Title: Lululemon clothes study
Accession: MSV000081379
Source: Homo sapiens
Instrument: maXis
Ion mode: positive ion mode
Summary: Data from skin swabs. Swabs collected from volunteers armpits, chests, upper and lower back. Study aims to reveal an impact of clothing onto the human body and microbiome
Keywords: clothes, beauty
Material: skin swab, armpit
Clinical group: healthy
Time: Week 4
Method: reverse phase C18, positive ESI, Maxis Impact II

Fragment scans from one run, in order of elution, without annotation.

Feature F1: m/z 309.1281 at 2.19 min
309.1300 <1.00>
100.0674 <0.25>
181.0172 <0.18>
186.9625 <0.18>
268.0636 <0.17>
139.0558 <0.14>
259.0310 <0.12>
261.0220 <0.12>
307.1398 <0.12>
243.0389 <0.11>
256.9966 <0.11>
251.0959 <0.11>
263.2016 <0.11>
307.2480 <0.11>
268.9251 <0.10>
261.0574 <0.08>
276.1512 <0.05>

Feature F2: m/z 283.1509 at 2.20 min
283.1479 <1.00>
241.0375 <0.24>
223.0874 <0.21>
137.0599 <0.16>
149.0987 <0.16>
116.9897 <0.15>
265.1728 <0.15>
136.0801 <0.15>
251.0833 <0.15>
176.1419 <0.13>
197.1314 <0.13>
267.1677 <0.13>
102.9667 <0.12>
267.1352 <0.12>
219.0162 <0.12>
265.1339 <0.12>
163.0398 <0.11>
164.1172 <0.11>
274.1131 <0.11>
250.9287 <0.11>
226.0268 <0.10>
201.0146 <0.06>

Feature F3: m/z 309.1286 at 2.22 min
309.1315 <1.00>
267.0504 <0.67>
185.0666 <0.36>
239.0072 <0.35>
263.1013 <0.33>
269.0654 <0.28>
251.1021 <0.26>
266.1042 <0.25>
293.1469 <0.25>
159.0242 <0.23>
307.1676 <0.23>
209.0843 <0.22>
233.1690 <0.22>
153.0541 <0.20>
217.0371 <0.20>
291.0876 <0.19>
200.9721 <0.18>
234.9941 <0.18>
285.8753 <0.18>
286.9268 <0.18>
243.0636 <0.16>
183.0996 <0.15>

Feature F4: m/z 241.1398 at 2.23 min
241.1408 <1.00>
225.1115 <0.46>
97.0308 <0.40>
220.0547 <0.39>
183.1050 <0.35>
239.1229 <0.34>
207.1422 <0.31>
214.0170 <0.30>
222.0830 <0.29>
225.0368 <0.27>
105.0381 <0.26>
181.0520 <0.22>
143.1076 <0.21>
228.1905 <0.21>
164.0661 <0.17>
224.8187 <0.07>

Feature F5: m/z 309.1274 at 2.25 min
309.1306 <1.00>
93.0741 <0.09>
179.1091 <0.09>
218.0770 <0.09>
307.1467 <0.08>
307.1083 <0.08>
300.1163 <0.08>
283.1445 <0.08>
174.0101 <0.07>
307.2619 <0.07>
172.0011 <0.06>
211.1107 <0.06>
240.9879 <0.06>
295.1107 <0.06>
221.0811 <0.05>
251.0737 <0.05>
282.1367 <0.05>
183.0269 <0.05>
289.0560 <0.05>
257.1849 <0.05>
265.0916 <0.04>
255.0114 <0.03>

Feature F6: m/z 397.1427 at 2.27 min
397.1486 <1.00>
347.9478 <0.26>
253.0624 <0.22>
247.1259 <0.21>
332.9168 <0.21>
356.1006 <0.21>
113.0683 <0.19>
156.0497 <0.19>
265.1078 <0.18>
363.1438 <0.18>
115.0377 <0.18>
139.0487 <0.17>
314.1241 <0.16>
381.0904 <0.16>
147.0533 <0.15>
379.1978 <0.15>
282.2236 <0.15>
308.9921 <0.15>
337.1707 <0.15>
338.1771 <0.15>
395.1866 <0.15>
209.0764 <0.14>

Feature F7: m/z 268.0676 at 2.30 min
149.0960 <1.00>
209.1148 <1.00>
232.0602 <0.92>
258.0604 <0.90>
159.0491 <0.79>
113.9679 <0.72>
221.1489 <0.72>
259.0691 <0.72>
241.1422 <0.69>
123.0454 <0.64>
261.0699 <0.64>
184.1032 <0.62>
249.1177 <0.62>
209.0697 <0.49>
217.0926 <0.49>
251.0829 <0.49>
251.1586 <0.49>
179.1116 <0.44>
189.0867 <0.44>
261.0216 <0.41>
205.9885 <0.33>
237.0284 <0.28>

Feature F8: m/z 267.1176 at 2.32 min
267.1174 <1.00>
200.1374 <0.35>
226.1106 <0.31>
161.0624 <0.30>
205.1323 <0.30>
153.1133 <0.28>
186.0813 <0.28>
123.0854 <0.27>
129.1049 <0.24>
200.0754 <0.23>
174.1442 <0.21>
160.9942 <0.20>
143.0362 <0.19>
210.1281 <0.17>
221.0752 <0.16>
221.0426 <0.15>
227.2380 <0.14>
186.2090 <0.13>
100.1052 <0.05>

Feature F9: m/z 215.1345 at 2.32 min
215.1383 <1.00>
131.0993 <0.23>
109.0662 <0.22>
141.0520 <0.18>
195.0538 <0.17>
139.0769 <0.17>
96.9975 <0.16>
155.1109 <0.15>
101.0258 <0.14>
113.0536 <0.14>
109.0995 <0.06>

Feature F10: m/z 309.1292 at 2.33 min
309.1295 <1.00>
208.0722 <0.26>
162.0244 <0.24>
269.0232 <0.21>
307.1315 <0.21>
218.0184 <0.20>
251.0830 <0.18>
241.0438 <0.18>
245.1299 <0.18>
283.0911 <0.18>
195.0595 <0.17>
105.0668 <0.17>
289.9814 <0.17>
251.1182 <0.16>
263.9971 <0.16>
156.0773 <0.15>
249.1120 <0.15>
252.1385 <0.15>
234.9883 <0.14>
187.1724 <0.14>
248.0570 <0.14>
141.0899 <0.13>

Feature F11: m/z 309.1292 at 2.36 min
309.1304 <1.00>
307.1375 <0.35>
105.0299 <0.18>
172.0715 <0.18>
249.1053 <0.18>
98.0318 <0.16>
239.1488 <0.16>
249.1556 <0.16>
291.1155 <0.15>
206.0115 <0.15>
251.0988 <0.15>
174.1598 <0.14>
177.0124 <0.13>
241.1362 <0.13>
139.0768 <0.12>
246.1157 <0.12>
278.0903 <0.12>
289.0965 <0.12>
159.0794 <0.12>
307.0662 <0.12>
263.0850 <0.10>
272.0855 <0.09>

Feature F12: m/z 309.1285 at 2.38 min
309.1300 <1.00>
206.0916 <0.26>
276.0946 <0.25>
287.0414 <0.25>
214.0985 <0.23>
271.0452 <0.23>
307.1207 <0.23>
117.0963 <0.19>
259.8551 <0.19>
223.0365 <0.18>
166.1181 <0.18>
290.1640 <0.18>
233.0807 <0.17>
278.1534 <0.16>
237.0101 <0.15>
291.1588 <0.15>
259.1109 <0.15>
203.0808 <0.14>
291.0807 <0.14>
271.9147 <0.12>
247.1165 <0.11>
231.0481 <0.10>

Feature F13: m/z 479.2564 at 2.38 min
251.1257 <1.00>
252.1305 <0.22>
271.1173 <0.16>
335.0166 <0.13>
247.1008 <0.12>
386.9597 <0.11>
441.7653 <0.11>
253.1130 <0.10>
421.1583 <0.10>
175.1151 <0.10>
250.9631 <0.10>
324.1419 <0.10>
197.0697 <0.09>
259.0500 <0.09>
461.1747 <0.09>
252.0685 <0.09>
267.1153 <0.09>
267.1595 <0.09>
216.0875 <0.08>
249.1241 <0.08>
323.1209 <0.08>
347.1161 <0.08>

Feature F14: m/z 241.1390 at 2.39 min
241.1391 <1.00>
197.1287 <0.47>
157.1562 <0.32>
181.0921 <0.31>
102.0934 <0.26>
223.1020 <0.25>
86.0956 <0.24>
204.0866 <0.24>
201.0426 <0.23>
206.1173 <0.23>
225.1502 <0.23>
195.1037 <0.22>
199.1523 <0.22>
139.1120 <0.21>
163.1134 <0.19>
226.2272 <0.19>
99.0400 <0.16>
178.1083 <0.16>
183.0968 <0.16>
222.1185 <0.12>
155.1008 <0.08>

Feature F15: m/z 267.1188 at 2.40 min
267.1206 <1.00>
167.1093 <0.18>
165.1214 <0.17>
109.0954 <0.17>
187.0683 <0.16>
149.1133 <0.15>
223.0785 <0.15>
197.1035 <0.15>
145.0447 <0.14>
167.0565 <0.14>
207.0392 <0.14>
166.0978 <0.13>
245.1079 <0.13>
158.0915 <0.12>
127.1079 <0.12>
199.0262 <0.12>
219.0221 <0.11>
219.2079 <0.11>
237.1146 <0.10>
261.0285 <0.10>
249.1024 <0.10>
171.1586 <0.09>

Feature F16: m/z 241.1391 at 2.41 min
241.1422 <1.00>
189.0953 <0.21>
132.1000 <0.18>
155.1075 <0.15>
99.0444 <0.15>
153.1331 <0.14>
207.1109 <0.14>
87.0463 <0.14>
177.0682 <0.13>
183.1078 <0.13>
123.0810 <0.12>
222.0891 <0.12>
181.0816 <0.12>
197.1259 <0.12>
195.0984 <0.11>
127.1057 <0.10>
155.0589 <0.10>
112.0838 <0.09>
179.1093 <0.09>
149.0987 <0.09>
163.1034 <0.08>
237.0043 <0.07>

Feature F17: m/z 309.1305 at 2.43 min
309.1311 <1.00>
190.0852 <0.19>
233.0841 <0.19>
250.9698 <0.16>
307.2690 <0.16>
250.1281 <0.15>
307.1992 <0.15>
181.0601 <0.14>
249.1082 <0.14>
261.0703 <0.14>
193.1201 <0.12>
163.0856 <0.11>
241.1427 <0.11>
279.0379 <0.10>
289.0257 <0.10>
307.1399 <0.10>
165.0856 <0.10>
219.8688 <0.08>
228.2358 <0.08>
267.1222 <0.08>
298.1085 <0.08>
153.0542 <0.08>

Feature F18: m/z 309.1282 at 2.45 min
151.1090 <1.00>
221.0336 <0.95>
307.2024 <0.92>
291.1895 <0.84>
239.9101 <0.76>
197.1369 <0.73>
266.1106 <0.73>
307.1360 <0.73>
289.1507 <0.70>
265.2018 <0.68>
102.0935 <0.62>
207.0676 <0.62>
217.0840 <0.59>
231.1632 <0.49>
247.0884 <0.49>
249.1077 <0.43>
307.0383 <0.43>
243.0884 <0.35>
154.9273 <0.16>

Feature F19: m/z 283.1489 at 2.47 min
283.1526 <1.00>
265.1443 <0.10>
277.0850 <0.08>
281.1397 <0.07>
161.9887 <0.06>
243.1319 <0.05>
99.1153 <0.05>
199.0766 <0.05>
99.0450 <0.05>
129.1003 <0.05>
267.2001 <0.05>
179.1118 <0.05>
153.0590 <0.05>
211.0672 <0.05>
256.0937 <0.05>
223.0902 <0.04>
259.1206 <0.04>
127.0742 <0.04>
145.1301 <0.04>
160.9916 <0.04>
267.0243 <0.04>
97.0641 <0.04>

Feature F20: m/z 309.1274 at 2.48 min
309.1308 <1.00>
275.1260 <0.29>
194.0510 <0.28>
307.1466 <0.28>
293.1298 <0.27>
90.9480 <0.24>
121.1049 <0.24>
86.0956 <0.23>
250.1594 <0.23>
290.0319 <0.23>
162.1306 <0.23>
211.0739 <0.23>
118.0648 <0.22>
136.0498 <0.21>
219.0367 <0.19>
251.1021 <0.19>
266.9592 <0.19>
272.0955 <0.19>
238.0353 <0.17>
262.0525 <0.16>
286.0774 <0.15>
185.0097 <0.10>

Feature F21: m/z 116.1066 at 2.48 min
116.1057 <1.00>
99.0420 <0.19>

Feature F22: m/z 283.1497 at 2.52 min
283.1521 <1.00>
251.0906 <0.17>
265.1432 <0.15>
172.0585 <0.13>
260.0943 <0.13>
151.0479 <0.12>
115.0869 <0.11>
253.0846 <0.11>
263.9062 <0.11>
281.1440 <0.10>
98.9806 <0.10>
99.0697 <0.10>
161.0522 <0.09>
233.0687 <0.09>
243.0853 <0.09>
188.0735 <0.09>
199.0485 <0.09>
200.1204 <0.09>
173.0945 <0.08>
199.1103 <0.08>
238.1060 <0.08>
227.0878 <0.08>

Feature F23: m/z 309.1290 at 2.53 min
309.1326 <1.00>
203.0099 <0.20>
293.0036 <0.17>
171.0360 <0.17>
306.0900 <0.17>
181.0489 <0.16>
199.1047 <0.14>
220.0193 <0.14>
229.0426 <0.14>
235.0063 <0.14>
273.0490 <0.14>
247.1291 <0.13>
194.0232 <0.12>
291.0774 <0.12>
307.1570 <0.12>
202.1114 <0.11>
251.0958 <0.11>
307.1117 <0.11>
235.0704 <0.10>
158.9991 <0.10>
211.0615 <0.10>
273.1312 <0.10>

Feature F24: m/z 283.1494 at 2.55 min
283.1494 <1.00>
281.1336 <0.22>
139.1120 <0.18>
149.0353 <0.18>
260.1152 <0.18>
268.0806 <0.18>
242.0617 <0.16>
265.1467 <0.16>
164.0124 <0.16>
145.0413 <0.15>
205.1235 <0.13>
265.0493 <0.13>
165.0546 <0.13>
265.1012 <0.13>
266.1531 <0.13>
149.0596 <0.12>
189.0649 <0.12>
231.1359 <0.12>
249.1429 <0.12>
266.1917 <0.12>
185.0773 <0.11>
263.1075 <0.11>

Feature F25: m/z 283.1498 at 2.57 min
283.1518 <1.00>
265.1428 <0.30>
252.0720 <0.28>
225.0936 <0.25>
236.0792 <0.25>
105.0300 <0.20>
249.0961 <0.20>
243.0793 <0.19>
109.0683 <0.18>
167.0719 <0.15>
137.0459 <0.15>
225.1207 <0.15>
123.1163 <0.13>
244.1267 <0.13>
248.1383 <0.13>
189.0898 <0.11>
281.1342 <0.11>
177.0099 <0.09>
147.0872 <0.09>
225.0548 <0.09>
266.1401 <0.09>
230.1200 <0.06>

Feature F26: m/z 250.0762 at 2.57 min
250.0774 <1.00>
184.0557 <0.60>
200.9976 <0.41>
107.0503 <0.37>
115.0399 <0.37>
119.0136 <0.32>
163.0525 <0.31>
125.0975 <0.30>
154.0512 <0.29>
186.0596 <0.29>
193.0623 <0.29>
219.0206 <0.29>
184.0345 <0.27>
87.0704 <0.26>
108.0557 <0.26>
185.0396 <0.25>
220.0282 <0.25>
204.1352 <0.24>
205.0610 <0.24>
223.0992 <0.24>
225.0428 <0.24>
201.0177 <0.23>

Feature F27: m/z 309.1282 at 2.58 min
309.1325 <1.00>
103.0475 <0.22>
297.1259 <0.19>
307.1642 <0.18>
252.1447 <0.16>
270.0758 <0.16>
307.1188 <0.16>
266.1823 <0.15>
95.0810 <0.15>
173.0107 <0.15>
165.0855 <0.14>
197.0923 <0.14>
291.1520 <0.14>
139.0488 <0.14>
173.0605 <0.14>
85.0273 <0.13>
189.0980 <0.12>
198.1421 <0.12>
237.1452 <0.11>
249.0992 <0.11>
285.0343 <0.11>
230.8668 <0.10>

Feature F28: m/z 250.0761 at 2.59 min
250.0784 <1.00>
193.0662 <0.22>
219.0192 <0.18>
217.1435 <0.17>
203.0385 <0.16>
229.0549 <0.12>
237.0102 <0.12>
198.1113 <0.12>
217.0431 <0.12>
115.0378 <0.11>
175.0547 <0.11>
98.9707 <0.11>
184.0573 <0.11>
185.0396 <0.11>
225.0250 <0.11>
97.0289 <0.10>
201.0344 <0.10>
203.0725 <0.10>
217.0959 <0.10>
85.0292 <0.09>
87.0444 <0.09>
170.9997 <0.09>

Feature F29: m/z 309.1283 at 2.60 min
309.1294 <1.00>
163.0475 <0.32>
249.0956 <0.26>
205.0183 <0.25>
279.1710 <0.25>
151.0945 <0.23>
131.9718 <0.21>
197.0141 <0.21>
264.0941 <0.21>
137.1485 <0.20>
291.1147 <0.20>
194.0206 <0.19>
281.0326 <0.19>
246.1691 <0.18>
266.7838 <0.17>
270.0596 <0.17>
307.1240 <0.17>
161.0119 <0.16>
196.0397 <0.16>
251.0834 <0.16>
267.0734 <0.16>
270.1872 <0.16>

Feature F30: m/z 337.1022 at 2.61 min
337.1038 <1.00>
250.0780 <0.38>
84.0843 <0.19>
263.1114 <0.19>
104.0711 <0.18>
197.0785 <0.18>
335.1432 <0.18>
228.0638 <0.18>
98.1030 <0.17>
165.0908 <0.16>
178.0263 <0.16>
221.2265 <0.16>
293.1201 <0.16>
120.0816 <0.16>
243.0827 <0.16>
113.0537 <0.15>
326.0961 <0.15>
179.0215 <0.15>
217.1372 <0.15>
335.2251 <0.15>
83.0503 <0.14>
201.0402 <0.14>

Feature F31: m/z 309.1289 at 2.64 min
309.1299 <1.00>
223.0397 <0.38>
148.0355 <0.23>
197.0922 <0.22>
84.9575 <0.20>
130.1115 <0.20>
123.0809 <0.20>
270.0692 <0.20>
219.0102 <0.18>
289.1576 <0.17>
305.0874 <0.17>
113.0705 <0.16>
241.0466 <0.15>
292.1862 <0.15>
197.0000 <0.14>
249.0928 <0.14>
267.9168 <0.14>
143.1100 <0.13>
175.1073 <0.13>
203.0582 <0.13>
221.0692 <0.13>
229.0095 <0.13>

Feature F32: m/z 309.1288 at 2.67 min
309.1328 <1.00>
151.0821 <0.17>
234.0902 <0.17>
289.1609 <0.14>
108.0888 <0.14>
160.0555 <0.14>
178.0473 <0.13>
300.0679 <0.13>
307.1647 <0.13>
195.0565 <0.13>
123.0853 <0.12>
239.0380 <0.12>
269.0882 <0.12>
291.0468 <0.12>
151.1042 <0.12>
236.0944 <0.12>
213.0683 <0.11>
231.0513 <0.11>
231.1784 <0.11>
285.1148 <0.11>
307.2024 <0.11>
227.0098 <0.11>

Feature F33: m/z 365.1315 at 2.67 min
365.1356 <1.00>
234.1199 <0.45>
183.1049 <0.33>
176.0387 <0.31>
191.0720 <0.28>
277.1779 <0.28>
326.0343 <0.27>
363.1248 <0.27>
102.0894 <0.26>
207.0648 <0.24>
121.1005 <0.23>
303.1321 <0.23>
313.0662 <0.23>
187.0468 <0.22>
247.0258 <0.21>
202.0944 <0.19>
184.0088 <0.18>
307.1396 <0.18>
323.1712 <0.18>
201.1613 <0.17>
249.0645 <0.17>
326.6639 <0.17>

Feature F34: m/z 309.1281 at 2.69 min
307.1454 <1.00>
252.0971 <0.86>
232.1605 <0.77>
229.0939 <0.74>
290.0692 <0.74>
123.0522 <0.72>
150.0509 <0.72>
255.1385 <0.72>
109.1015 <0.67>
134.0503 <0.63>
266.9951 <0.63>
307.0803 <0.63>
206.1288 <0.56>
275.1449 <0.53>
294.1365 <0.53>
299.0753 <0.53>
195.0092 <0.51>
223.0842 <0.51>
136.0730 <0.49>
187.1694 <0.49>
205.0922 <0.49>
230.1410 <0.49>

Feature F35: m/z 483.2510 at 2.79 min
267.1558 <1.00>
239.0900 <0.71>
265.1362 <0.50>
265.1042 <0.29>
223.0926 <0.16>
311.0391 <0.16>
251.1215 <0.16>
237.1138 <0.15>
324.1018 <0.15>
181.0489 <0.14>
268.1595 <0.14>
207.1388 <0.14>
123.1159 <0.13>
338.1543 <0.13>
409.1632 <0.13>
302.1752 <0.13>
341.1381 <0.12>
98.0276 <0.11>
269.0864 <0.11>
466.2802 <0.11>
481.1205 <0.11>
240.0915 <0.11>

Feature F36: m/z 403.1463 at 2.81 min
257.1479 <1.00>
113.0708 <0.58>
111.0802 <0.51>
129.0648 <0.49>
258.1560 <0.36>
269.1140 <0.35>
221.0507 <0.29>
147.0755 <0.27>
239.0894 <0.26>
112.0834 <0.24>
245.0945 <0.24>
287.1234 <0.23>
123.0850 <0.19>
356.0996 <0.19>
364.0655 <0.18>
178.0387 <0.18>
220.0890 <0.18>
251.0797 <0.17>
101.0680 <0.17>
165.0517 <0.17>
133.0947 <0.16>
267.1081 <0.16>

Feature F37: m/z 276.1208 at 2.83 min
111.0800 <1.00>
269.1200 <0.28>
75.0443 <0.25>
228.0929 <0.23>
251.1033 <0.23>
270.1133 <0.21>
239.0621 <0.21>
151.0513 <0.19>
115.0717 <0.19>
230.9237 <0.19>
247.1004 <0.19>
185.0093 <0.18>
207.0558 <0.18>
169.0549 <0.17>
259.1521 <0.17>
267.1116 <0.17>
165.0979 <0.17>
187.0628 <0.17>
113.0596 <0.16>
210.0785 <0.16>
222.0320 <0.16>
129.9841 <0.15>

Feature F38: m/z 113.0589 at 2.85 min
113.0591 <1.00>
113.0873 <0.16>
113.0365 <0.10>

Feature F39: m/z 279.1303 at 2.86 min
279.1280 <1.00>
219.0453 <0.38>
163.0904 <0.36>
243.1379 <0.35>
261.1217 <0.35>
269.0618 <0.35>
121.0259 <0.34>
99.0479 <0.33>
215.0786 <0.32>
173.0602 <0.31>
251.0577 <0.31>
107.0477 <0.30>
191.1103 <0.27>
213.0448 <0.27>
234.1490 <0.27>
259.1102 <0.27>
121.1070 <0.26>
205.0635 <0.26>
127.0740 <0.25>
176.1548 <0.25>
237.1027 <0.25>
263.0751 <0.25>

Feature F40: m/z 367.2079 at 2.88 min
367.2101 <1.00>
236.1396 <0.70>
181.0482 <0.37>
365.1356 <0.25>
218.1251 <0.23>
351.1459 <0.20>
176.0175 <0.19>
223.0930 <0.19>
237.1419 <0.19>
212.0896 <0.18>
229.0636 <0.18>
247.0538 <0.17>
329.0544 <0.17>
183.0536 <0.16>
219.1338 <0.16>
287.0143 <0.16>
351.2221 <0.16>
361.1199 <0.15>
251.0987 <0.15>
346.1002 <0.15>
349.2527 <0.15>
247.0194 <0.14>

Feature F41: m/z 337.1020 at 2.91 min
233.0898 <1.00>
211.0295 <0.78>
250.0931 <0.78>
177.1263 <0.67>
201.0143 <0.67>
209.0496 <0.67>
219.0201 <0.63>
167.0640 <0.61>
177.0664 <0.59>
190.0519 <0.59>
327.1138 <0.59>
161.0976 <0.57>
321.1657 <0.57>
162.0266 <0.54>
235.0947 <0.54>
264.9909 <0.54>
302.1965 <0.54>
330.9646 <0.54>
315.1095 <0.52>
319.1240 <0.52>
189.0923 <0.50>
206.1573 <0.50>

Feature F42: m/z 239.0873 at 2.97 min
239.0877 <1.00>
181.0921 <0.09>
220.1063 <0.09>
161.0850 <0.08>
223.0901 <0.07>
221.1224 <0.07>
163.0778 <0.06>
193.1199 <0.06>
221.0720 <0.06>
179.1463 <0.06>
205.1977 <0.06>
221.1550 <0.06>
181.0492 <0.04>
151.8958 <0.03>

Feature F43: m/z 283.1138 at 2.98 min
283.1143 <1.00>
274.1029 <0.14>
137.0621 <0.13>
242.8897 <0.13>
255.1194 <0.12>
242.0555 <0.11>
231.0815 <0.11>
273.1213 <0.11>
98.9754 <0.10>
163.1134 <0.10>
237.0776 <0.10>
263.0850 <0.10>
265.1466 <0.10>
226.0176 <0.09>
227.1177 <0.09>
234.0334 <0.09>
241.1053 <0.09>
134.9972 <0.09>
123.0853 <0.08>
219.1044 <0.08>
159.0015 <0.08>
235.1406 <0.08>

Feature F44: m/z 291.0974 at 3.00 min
291.0970 <1.00>
158.9992 <0.70>
149.0453 <0.67>
210.0820 <0.61>
252.0847 <0.55>
139.1146 <0.53>
288.9682 <0.53>
127.0765 <0.52>
163.0783 <0.50>
125.9811 <0.48>
282.0901 <0.48>
194.1150 <0.44>
273.0755 <0.44>
98.9747 <0.41>
137.0612 <0.41>
181.0414 <0.41>
274.1659 <0.41>
142.0234 <0.38>
219.0369 <0.38>
227.1660 <0.38>
265.0789 <0.38>
262.0269 <0.34>

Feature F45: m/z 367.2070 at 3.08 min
236.1384 <1.00>
367.2045 <1.00>
218.1298 <0.47>
348.1464 <0.28>
347.1767 <0.27>
179.0716 <0.25>
189.1278 <0.25>
95.0507 <0.25>
365.1941 <0.24>
175.0702 <0.22>
179.0536 <0.21>
123.1206 <0.20>
235.7669 <0.20>
239.1209 <0.20>
213.1495 <0.19>
268.1675 <0.19>
330.1549 <0.18>
95.0858 <0.18>
162.0266 <0.18>
116.0158 <0.17>
197.1004 <0.17>
273.1545 <0.17>

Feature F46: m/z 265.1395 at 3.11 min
265.1398 <1.00>
196.9857 <0.13>
139.0790 <0.11>
263.0786 <0.10>
113.0585 <0.10>
217.0867 <0.10>
245.0700 <0.10>
209.1134 <0.09>
221.0748 <0.09>
263.1364 <0.09>
191.1130 <0.09>
143.0002 <0.09>
173.0549 <0.09>
205.0851 <0.09>
247.1294 <0.09>
169.0777 <0.08>
201.0960 <0.08>
205.1262 <0.08>
191.0882 <0.08>
263.1073 <0.08>
131.0831 <0.07>
231.1024 <0.07>

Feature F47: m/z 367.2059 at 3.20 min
367.2091 <1.00>
365.1939 <0.49>
206.0888 <0.29>
283.1277 <0.29>
319.2737 <0.29>
179.0452 <0.28>
137.0575 <0.27>
365.1529 <0.27>
183.0834 <0.24>
225.1174 <0.24>
239.0103 <0.24>
291.1930 <0.24>
310.1906 <0.24>
357.0672 <0.24>
289.1440 <0.23>
145.0582 <0.22>
253.1100 <0.22>
320.1461 <0.22>
119.0862 <0.21>
253.0625 <0.21>
284.0936 <0.21>
185.0531 <0.21>

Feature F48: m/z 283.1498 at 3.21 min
283.1507 <1.00>
219.0308 <0.23>
211.0962 <0.21>
105.0320 <0.20>
265.0905 <0.17>
163.1039 <0.16>
245.0298 <0.16>
265.2440 <0.16>
161.0598 <0.15>
223.1646 <0.15>
266.9203 <0.15>
151.1042 <0.14>
250.0965 <0.14>
147.1186 <0.14>
177.0972 <0.14>
225.0756 <0.14>
179.1251 <0.13>
273.1115 <0.13>
196.9748 <0.13>
202.1058 <0.13>
127.0719 <0.12>
263.0787 <0.12>

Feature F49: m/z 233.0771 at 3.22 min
233.0800 <1.00>
203.0809 <0.45>
224.0818 <0.34>
173.0788 <0.33>
97.0681 <0.30>
217.1121 <0.29>
191.9208 <0.27>
97.0269 <0.26>
189.0760 <0.26>
217.0489 <0.23>
182.8679 <0.16>
171.9645 <0.07>

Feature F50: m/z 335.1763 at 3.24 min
218.0797 <1.00>
225.1083 <1.00>
139.1039 <0.96>
162.0444 <0.92>
324.1240 <0.88>
318.1358 <0.79>
184.0775 <0.77>
250.1498 <0.75>
249.1178 <0.73>
279.1319 <0.73>
242.0989 <0.71>
180.9500 <0.69>
228.1483 <0.67>
317.0356 <0.67>
287.1797 <0.60>
333.1989 <0.60>
158.0988 <0.56>
198.1026 <0.56>
213.1816 <0.56>
245.1513 <0.54>
300.1195 <0.54>
318.1962 <0.54>

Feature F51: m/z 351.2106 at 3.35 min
351.2118 <1.00>
121.0632 <0.43>
349.2016 <0.33>
333.1997 <0.27>
293.1749 <0.25>
214.0780 <0.21>
247.0600 <0.21>
341.1203 <0.21>
139.0462 <0.21>
181.1322 <0.18>
229.1148 <0.17>
281.0737 <0.17>
315.1695 <0.17>
179.0690 <0.17>
283.1274 <0.17>
293.1397 <0.16>
310.9202 <0.16>
239.0655 <0.15>
223.0543 <0.15>
252.1285 <0.15>
182.0392 <0.14>
192.0751 <0.13>

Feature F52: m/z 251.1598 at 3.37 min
251.1610 <1.00>
204.0436 <0.20>
233.0682 <0.18>
184.0408 <0.18>
222.0528 <0.18>
140.0576 <0.17>
155.9872 <0.17>
249.0703 <0.16>
206.0827 <0.15>
230.0952 <0.14>
101.0576 <0.14>
198.9301 <0.13>
209.1271 <0.13>
229.0723 <0.13>
235.1279 <0.12>
235.0883 <0.11>
127.1121 <0.10>
215.1046 <0.10>
209.0176 <0.10>

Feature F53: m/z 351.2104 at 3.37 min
351.2141 <1.00>
349.1932 <0.19>
349.1642 <0.11>
333.1958 <0.10>
315.1869 <0.09>
149.0837 <0.08>
226.1370 <0.08>
201.0846 <0.07>
292.1072 <0.07>
167.0741 <0.07>
263.1524 <0.07>
271.0808 <0.07>
282.1360 <0.06>
137.0642 <0.06>
242.0675 <0.06>
330.0844 <0.06>
207.0959 <0.06>
227.0663 <0.06>
295.1310 <0.06>
332.2080 <0.06>
336.2309 <0.06>
109.0992 <0.05>

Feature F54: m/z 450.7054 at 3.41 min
184.0726 <1.00>
249.1449 <0.59>
233.0750 <0.52>
450.7115 <0.39>
423.6665 <0.36>
149.0545 <0.30>
352.0229 <0.29>
399.2819 <0.29>
104.1083 <0.28>
241.1110 <0.28>
344.6895 <0.28>
241.0770 <0.27>
359.1805 <0.27>
162.0187 <0.25>
303.1488 <0.24>
185.0770 <0.23>
275.0594 <0.23>
441.7098 <0.23>
197.0833 <0.22>
197.1309 <0.22>
265.0683 <0.22>
449.2028 <0.22>

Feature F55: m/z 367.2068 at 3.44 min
367.2064 <1.00>
365.1906 <0.61>
251.1227 <0.34>
161.1001 <0.19>
101.0617 <0.19>
214.0693 <0.17>
111.0445 <0.17>
173.0602 <0.17>
109.0619 <0.16>
191.0002 <0.16>
191.1139 <0.16>
249.1523 <0.16>
145.0556 <0.15>
155.1007 <0.15>
335.1768 <0.15>
121.0434 <0.14>
184.0708 <0.14>
244.1108 <0.14>
314.8090 <0.14>
349.2007 <0.14>
89.0606 <0.14>
177.0202 <0.14>

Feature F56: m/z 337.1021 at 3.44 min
337.1036 <1.00>
186.0702 <0.22>
233.1110 <0.20>
312.9426 <0.18>
255.0938 <0.18>
335.1843 <0.18>
167.0665 <0.16>
207.1105 <0.16>
139.0509 <0.16>
140.0696 <0.15>
208.0459 <0.15>
214.0518 <0.15>
265.1367 <0.15>
285.0844 <0.14>
289.9807 <0.14>
293.1398 <0.14>
238.8839 <0.14>
146.0792 <0.13>
239.0409 <0.12>
331.0116 <0.11>
279.1439 <0.11>
300.1988 <0.11>

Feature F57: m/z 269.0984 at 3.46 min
269.1004 <1.00>
237.1572 <0.12>
224.0696 <0.11>
251.1288 <0.10>
218.0943 <0.09>
195.0758 <0.08>
109.0640 <0.08>
197.0165 <0.08>
225.1710 <0.08>
195.9808 <0.08>
237.0284 <0.07>
248.0156 <0.07>
216.0903 <0.07>
240.9505 <0.07>
251.0640 <0.07>
183.0832 <0.07>
129.0844 <0.07>
236.8781 <0.06>
253.1160 <0.06>
165.0674 <0.06>
233.0168 <0.06>
251.1744 <0.06>

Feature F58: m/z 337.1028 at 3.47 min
337.1062 <1.00>
335.1779 <0.21>
184.1140 <0.17>
335.2497 <0.17>
303.1145 <0.17>
175.1387 <0.16>
335.1318 <0.15>
162.0190 <0.15>
165.1237 <0.14>
223.1257 <0.14>
231.0813 <0.14>
283.1609 <0.14>
109.1035 <0.14>
173.1310 <0.14>
191.9978 <0.13>
291.1281 <0.13>
139.0039 <0.12>
183.0778 <0.12>
191.0608 <0.12>
193.1032 <0.12>
280.0529 <0.12>
281.0403 <0.12>

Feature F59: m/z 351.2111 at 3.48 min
351.2159 <1.00>
349.1648 <0.40>
171.1374 <0.22>
267.1119 <0.22>
207.1048 <0.21>
107.0518 <0.18>
281.0770 <0.17>
349.2973 <0.17>
113.0598 <0.16>
183.1021 <0.16>
245.9594 <0.16>
311.1696 <0.16>
323.1458 <0.16>
197.0109 <0.15>
241.0556 <0.14>
309.1249 <0.14>
115.0761 <0.14>
181.0920 <0.14>
303.1458 <0.14>
214.1188 <0.13>
205.1234 <0.12>
344.1208 <0.12>

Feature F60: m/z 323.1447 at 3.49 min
323.1482 <1.00>
264.1001 <0.20>
303.9646 <0.19>
263.0623 <0.17>
150.0849 <0.14>
287.1526 <0.14>
307.1847 <0.14>
237.1326 <0.12>
105.0544 <0.12>
202.1095 <0.12>
205.1177 <0.12>
288.1761 <0.12>
304.8993 <0.12>
307.1114 <0.12>
232.9742 <0.11>
255.0556 <0.11>
163.0777 <0.11>
184.0762 <0.11>
245.0701 <0.11>
305.2054 <0.11>
321.1763 <0.11>
222.1451 <0.10>

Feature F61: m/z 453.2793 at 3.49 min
453.2814 <1.00>
451.2599 <0.63>
451.2281 <0.54>
104.1046 <0.35>
239.0913 <0.32>
249.0926 <0.30>
374.1283 <0.30>
249.1458 <0.26>
382.6974 <0.26>
221.1163 <0.25>
274.0830 <0.25>
415.0785 <0.24>
184.0772 <0.23>
282.8426 <0.23>
345.1608 <0.23>
162.0266 <0.22>
405.1174 <0.22>
123.0477 <0.22>
267.1508 <0.22>
372.1049 <0.22>
394.2328 <0.22>
436.9980 <0.22>

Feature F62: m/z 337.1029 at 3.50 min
337.1062 <1.00>
127.0718 <0.31>
177.0812 <0.26>
335.1850 <0.26>
211.1452 <0.25>
290.0995 <0.25>
287.1121 <0.24>
171.0463 <0.22>
333.0655 <0.22>
335.0565 <0.22>
268.8757 <0.22>
319.0029 <0.22>
335.1449 <0.22>
99.0796 <0.20>
242.0833 <0.20>
282.1029 <0.19>
319.1915 <0.19>
213.1699 <0.18>
177.1050 <0.18>
141.0943 <0.17>
151.0404 <0.17>
236.0819 <0.16>

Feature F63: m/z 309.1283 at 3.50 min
309.1306 <1.00>
121.1048 <0.29>
158.0737 <0.21>
213.0478 <0.21>
272.8743 <0.20>
85.0253 <0.19>
167.0768 <0.19>
204.0211 <0.18>
249.0988 <0.18>
251.1239 <0.18>
255.0715 <0.18>
99.0439 <0.17>
177.0573 <0.17>
291.1295 <0.17>
117.0887 <0.16>
135.1059 <0.16>
162.1102 <0.16>
201.1131 <0.16>
292.1688 <0.16>
259.0755 <0.15>
155.1131 <0.15>
162.0215 <0.15>
